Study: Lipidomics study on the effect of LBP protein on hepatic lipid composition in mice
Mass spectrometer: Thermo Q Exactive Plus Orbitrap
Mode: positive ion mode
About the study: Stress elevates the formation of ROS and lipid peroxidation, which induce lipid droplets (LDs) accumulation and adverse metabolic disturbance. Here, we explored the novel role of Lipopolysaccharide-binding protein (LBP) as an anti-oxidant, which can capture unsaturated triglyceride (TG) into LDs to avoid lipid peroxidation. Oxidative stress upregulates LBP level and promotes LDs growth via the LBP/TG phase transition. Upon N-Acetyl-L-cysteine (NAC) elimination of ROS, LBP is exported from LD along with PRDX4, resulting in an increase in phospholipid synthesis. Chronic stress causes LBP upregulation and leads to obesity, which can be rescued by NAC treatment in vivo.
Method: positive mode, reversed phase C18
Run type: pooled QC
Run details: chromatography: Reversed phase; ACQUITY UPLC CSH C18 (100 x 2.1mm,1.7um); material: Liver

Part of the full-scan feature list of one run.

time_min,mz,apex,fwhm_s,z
0.89,550.2368,8.9e5,6,-
0.89,712.2908,6.4e5,5,-
0.89,589.1318,5.5e5,5,-
0.89,427.0776,5.0e5,5,-
0.89,585.1191,4.3e5,5,-
0.89,851.2677,4.1e5,6,-
0.91,689.2145,5.4e6,7,1
0.91,684.2592,4.6e6,7,1
0.91,269.0891,4.0e6,7,1
0.91,1031.3327,1.5e6,5,1
0.91,487.1680,1.2e6,7,1
0.91,504.1943,1.2e6,7,1
0.91,1193.3857,1.2e6,5,1
0.91,364.1228,1.1e6,6,-
0.91,667.2320,1.1e6,7,1
0.91,707.2252,1.1e6,5,-
0.91,869.2784,7.9e5,6,-
0.91,792.2468,6.8e5,5,-
0.91,505.1786,6.1e5,9,-
0.91,450.1297,5.4e5,6,-
0.91,666.2486,4.6e5,7,-
0.91,846.3117,4.5e5,7,1
0.91,537.1709,4.4e5,5,-
0.91,223.1187,4.1e5,9,-
0.91,1026.3766,3.4e5,6,-
0.91,431.1429,3.3e5,7,-
0.93,522.2053,7.5e6,9,1
0.93,559.1532,4.3e6,5,-
0.93,258.1112,4.2e6,10,1
0.93,633.1895,3.4e6,5,1
0.93,332.0976,2.4e6,6,1
0.93,705.1884,2.1e6,7,1
0.93,325.1141,1.6e6,7,1
0.93,795.2425,1.5e6,5,-
0.93,630.1946,1.2e6,7,1
0.93,342.1409,1.1e6,9,1
0.93,501.1461,1.1e6,6,-
0.93,210.1345,1.1e6,6,-
0.93,652.1768,7.1e5,6,-
0.93,814.2292,6.2e5,7,-
0.93,468.1403,6.0e5,6,-
0.93,300.1457,5.8e5,6,-
0.93,649.2221,5.3e5,7,-
0.93,323.0402,5.1e5,5,-
0.93,836.2107,4.4e5,6,-
0.93,830.2004,4.0e5,7,1
0.93,1047.3072,3.9e5,5,-
0.93,636.2747,3.9e5,6,-
0.93,453.1248,3.4e5,9,-
0.93,412.2111,3.4e5,8,-
0.95,543.1346,7.8e6,7,1
0.95,427.1103,4.0e6,6,-
0.95,244.0803,4.0e6,7,1
0.95,575.1271,3.9e6,5,-
0.95,443.0842,1.5e6,5,-
0.95,289.0342,1.3e6,5,-
0.95,271.0660,1.3e6,6,-
0.95,360.1513,1.0e6,7,1
0.95,690.1324,9.7e5,6,1
0.95,266.0758,9.3e5,6,-
0.95,469.0991,9.1e5,6,-
0.95,322.0559,9.1e5,6,-
0.95,512.1046,8.6e5,6,-
0.95,674.1586,7.8e5,7,1
0.95,668.1486,6.9e5,6,-
0.95,480.2803,6.3e5,10,1
0.95,210.1110,5.2e5,5,-
0.95,273.0604,5.1e5,5,-
0.95,292.2030,5.1e5,6,-
0.95,852.1850,5.0e5,6,-
0.95,811.2156,4.6e5,6,-
0.95,516.3012,4.5e5,12,-
0.95,601.0937,4.3e5,6,-
0.95,439.0399,3.6e5,7,-
0.95,490.1225,3.4e5,7,-
0.97,280.0931,4.2e6,6,1
0.97,287.0400,2.7e6,5,-
0.97,533.3279,1.6e6,9,1
0.97,528.0784,9.8e5,8,-
0.97,296.1955,6.0e5,6,-
0.97,278.0659,5.6e5,6,-
0.97,268.0529,5.6e5,6,-
0.97,348.9317,4.8e5,10,-
0.97,498.2904,4.6e5,8,-
0.97,205.0982,4.0e5,9,-
0.97,203.1513,3.9e5,8,-
0.97,592.1867,3.6e5,8,-
0.97,262.0921,3.5e5,5,-
0.97,350.0863,3.4e5,6,-
0.99,260.0542,2.8e6,8,1
0.99,282.0498,1.8e6,8,1
0.99,265.1130,1.1e6,16,1
0.99,232.1166,1.0e6,7,-
0.99,213.1607,9.8e5,9,-
0.99,380.0970,9.5e5,9,-
0.99,203.0535,7.3e5,6,-
0.99,321.2914,4.6e5,11,-
0.99,317.0943,4.6e5,8,-
0.99,307.1160,4.5e5,7,-
0.99,332.9577,4.0e5,7,-
0.99,372.1003,3.7e5,8,-
0.99,219.0276,3.6e5,5,-
0.99,305.1374,3.4e5,7,-
0.99,409.1844,3.3e5,10,-
1.01,323.0904,1.4e6,8,1
1.01,312.1694,8.9e5,8,-
1.01,402.1808,8.1e5,9,1
1.01,321.0596,7.9e5,7,-
1.01,201.9346,6.8e5,11,-
1.01,381.2164,4.6e5,8,-
1.01,210.0901,4.6e5,10,-
1.01,337.1063,4.2e5,6,-
1.01,364.9060,3.6e5,5,3
1.04,218.2125,3.6e6,10,1
1.04,212.9585,1.5e6,8,-
1.04,262.2388,1.3e6,9,1
1.04,270.1477,7.2e5,8,-
1.04,368.2211,5.8e5,13,-
1.04,423.0922,4.8e5,6,-
1.04,329.0269,3.9e5,10,-
1.04,252.1371,3.7e5,8,-
1.04,345.0011,3.5e5,10,-
1.04,228.9535,3.4e5,14,-
1.04,237.1708,3.3e5,6,-
1.06,226.1811,7.0e5,10,-
1.06,219.1755,6.2e5,10,-
1.06,368.2327,5.9e5,8,-
1.06,366.2056,4.5e5,11,-
1.06,446.4014,3.3e5,5,-
1.08,409.1639,5.7e6,8,1
1.08,437.2793,5.3e5,10,-
1.08,244.1919,4.4e5,8,-
1.08,289.1423,3.9e5,8,-
1.08,407.1845,3.8e5,8,-
1.08,333.1688,3.7e5,9,-
1.08,214.1811,3.6e5,8,-
1.08,250.1789,3.5e5,10,-
1.10,811.3126,6.8e6,6,1
1.10,509.2306,2.2e6,7,1
1.10,290.2700,1.9e6,10,1
1.10,369.1712,1.6e6,11,1
1.10,266.1528,1.5e6,10,-
1.10,446.2557,1.1e6,12,-
1.10,471.0865,6.3e5,7,-
1.10,230.2125,5.3e5,10,-
1.10,280.1685,5.1e5,7,-
1.10,441.1329,4.4e5,7,-
1.10,446.2295,3.6e5,10,-
1.12,246.2438,5.9e6,10,1
1.12,431.2191,3.0e6,9,-
1.12,281.1031,1.3e6,10,-
1.12,430.2243,8.1e5,9,-
1.12,347.1841,5.0e5,7,-
1.12,242.2125,4.2e5,10,-
1.12,518.2771,4.0e5,8,-
1.12,348.1950,4.0e5,11,-
1.14,477.3819,8.6e6,10,1
1.14,474.2871,5.3e6,9,1
1.14,267.1237,4.7e6,11,1
1.14,488.3029,4.2e6,10,1
1.14,414.2168,2.2e6,8,-
1.14,228.1968,1.9e6,10,1
1.14,352.2262,1.4e6,16,-
1.14,350.2103,1.3e6,13,1
1.14,326.2105,8.2e5,10,-
1.14,537.2615,7.9e5,7,-
1.14,301.5423,6.8e5,5,-
1.14,274.8742,6.8e5,15,-
1.14,334.2964,4.3e5,8,-
1.16,393.2874,5.6e6,11,1
1.16,502.3182,4.8e6,11,1
1.16,839.3435,4.4e6,9,1
1.16,376.2607,4.4e6,10,1
1.16,463.3660,3.8e6,10,1
1.16,421.3190,9.5e5,8,-
1.16,458.2555,6.2e5,7,-
1.16,449.3505,5.4e5,6,-
1.16,499.1173,4.1e5,6,-
1.16,353.2695,3.9e5,6,-
1.16,447.2592,3.4e5,9,-
1.18,516.3341,3.7e6,11,1
1.18,281.1394,3.0e6,11,-
1.18,397.2021,9.3e5,9,-
1.18,295.1189,8.4e5,11,-
1.18,401.2871,7.0e5,10,-
1.18,436.3185,4.5e5,11,-
1.18,258.9005,4.2e5,20,-
1.20,459.2505,2.3e6,10,-
1.20,406.3543,1.4e6,11,-
1.22,437.1952,3.0e6,13,1
1.22,867.3748,2.0e6,12,1
1.22,301.5460,9.1e5,6,-
1.22,444.3104,5.4e5,7,-
1.22,454.1537,4.3e5,10,-
1.24,688.4809,4.2e5,5,-
1.24,391.2860,4.2e5,21,-
1.26,400.2839,2.8e6,10,-
1.26,384.3099,1.9e6,14,1
1.26,628.5537,4.3e5,9,-
1.28,340.2834,2.3e6,14,-
